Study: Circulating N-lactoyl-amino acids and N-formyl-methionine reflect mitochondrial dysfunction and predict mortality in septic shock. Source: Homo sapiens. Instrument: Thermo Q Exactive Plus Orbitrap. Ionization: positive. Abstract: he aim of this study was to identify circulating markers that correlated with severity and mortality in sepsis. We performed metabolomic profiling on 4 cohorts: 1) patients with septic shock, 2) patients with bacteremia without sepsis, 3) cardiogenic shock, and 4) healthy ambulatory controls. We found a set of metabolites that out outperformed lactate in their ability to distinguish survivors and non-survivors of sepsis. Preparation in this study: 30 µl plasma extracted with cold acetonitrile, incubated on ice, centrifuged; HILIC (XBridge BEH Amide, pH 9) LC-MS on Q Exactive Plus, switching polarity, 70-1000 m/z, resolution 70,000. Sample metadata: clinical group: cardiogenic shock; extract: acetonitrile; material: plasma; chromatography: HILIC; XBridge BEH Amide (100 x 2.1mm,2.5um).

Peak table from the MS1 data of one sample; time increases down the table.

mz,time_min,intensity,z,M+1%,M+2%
279.155,7.36,3.0e5,1,13,-
290.146,7.36,1.1e5,-,-,-
164.921,7.36,7.3e4,-,-,-
288.167,7.39,3.4e5,1,11,-
263.160,7.39,8.7e4,-,-,-
184.108,7.45,4.7e5,1,8,-
262.140,7.45,6.7e4,-,-,-
184.920,7.47,4.9e4,-,-,-
144.928,7.51,3.5e5,-,-,-
236.998,7.51,1.6e5,-,-,-
128.954,7.54,1.2e6,-,-,-
317.056,7.54,3.1e5,-,-,-
375.224,7.54,1.1e5,-,-,-
172.108,7.54,7.0e4,-,-,-
226.905,7.54,6.2e4,-,-,-
446.136,7.54,5.0e4,-,-,-
188.116,7.56,1.4e5,2,17,-
158.129,7.56,1.0e5,-,-,-
244.166,7.56,7.6e4,-,-,-
71.060,7.56,4.8e4,-,-,-
399.145,7.58,3.2e5,1,16,-
204.148,7.58,3.1e5,-,-,-
186.912,7.58,1.5e5,-,-,-
361.020,7.58,5.4e4,-,-,-
260.161,7.58,4.8e4,-,-,-
164.074,7.60,6.6e4,-,-,-
242.642,7.66,5.3e4,-,-,-
142.939,7.77,6.0e4,-,-,-
188.140,7.79,6.2e5,-,-,-
174.124,7.84,2.0e5,-,-,-
279.686,7.84,4.7e4,-,-,-
142.948,7.86,8.0e5,-,-,-
164.930,7.86,5.7e5,-,-,-
262.907,7.86,1.6e5,-,-,-
242.907,7.86,7.0e4,-,-,-
284.889,7.86,6.8e4,-,-,-
160.902,7.86,4.9e4,-,-,-
221.150,7.88,2.6e5,1,9,-
289.151,7.88,2.2e5,1,15,-
214.032,7.90,7.2e4,-,-,-
293.171,7.90,6.2e4,-,-,-
306.659,7.90,5.6e4,2,30,-
87.046,7.90,4.6e4,-,-,-
300.892,7.90,4.5e4,-,-,-
204.134,7.92,5.8e4,-,-,-
278.881,7.92,4.2e4,-,-,-
75.055,7.94,4.9e5,-,-,-
202.886,7.94,5.5e4,-,-,-
340.884,7.94,3.6e4,-,-,-
144.113,7.97,2.7e5,-,-,-
190.132,7.97,1.9e5,-,-,-
180.904,7.97,1.6e5,-,-,-
220.926,7.97,1.5e5,-,-,-
78.956,7.97,5.4e4,-,-,-
260.172,7.97,4.1e4,-,-,-
158.093,7.99,6.0e5,-,-,-
88.076,7.99,5.5e5,-,-,-
70.065,7.99,3.2e5,-,-,-
211.117,7.99,9.9e4,-,-,-
141.114,7.99,5.2e4,-,-,-
233.098,7.99,3.8e4,-,-,-
173.862,8.01,9.2e4,-,-,-
176.389,8.01,8.8e4,-,-,-
205.155,8.03,1.1e6,-,-,-
177.061,8.03,1.9e5,-,-,-
157.108,8.03,1.6e5,-,-,-
437.017,8.03,4.7e4,-,-,-
297.020,8.03,3.7e4,-,-,-
219.083,8.05,6.5e5,1,9,-
145.108,8.05,3.0e5,-,-,-
175.144,8.05,2.4e5,-,-,-
235.057,8.05,1.8e5,-,-,-
295.078,8.05,1.6e5,-,-,-
129.113,8.05,1.3e5,-,-,-
148.108,8.05,1.3e5,-,-,-
146.980,8.05,1.1e5,-,-,-
179.090,8.05,9.8e4,-,-,-
241.065,8.05,9.0e4,-,-,-
173.103,8.05,8.5e4,-,-,-
217.053,8.05,6.3e4,-,-,-
491.170,8.05,6.3e4,-,-,-
275.038,8.05,6.3e4,-,-,-
520.121,8.05,6.2e4,-,-,-
333.034,8.05,5.6e4,-,-,-
542.102,8.05,5.1e4,-,-,-
132.077,8.05,5.0e4,-,-,-
351.172,8.05,4.9e4,-,-,-
131.094,8.05,4.4e4,-,-,-
325.047,8.05,4.3e4,-,-,-
259.076,8.05,3.8e4,-,-,-
138.053,8.05,3.8e4,-,-,-
349.230,8.07,7.1e5,1,12,-
70.065,8.07,6.0e5,1,8,-
88.076,8.07,5.3e5,-,-,-
114.091,8.07,5.0e5,-,-,-
84.081,8.07,4.9e5,-,-,-
117.074,8.07,3.5e5,-,-,-
112.087,8.07,3.3e5,-,-,-
213.075,8.07,3.0e5,-,-,-
155.079,8.07,2.3e5,-,-,-
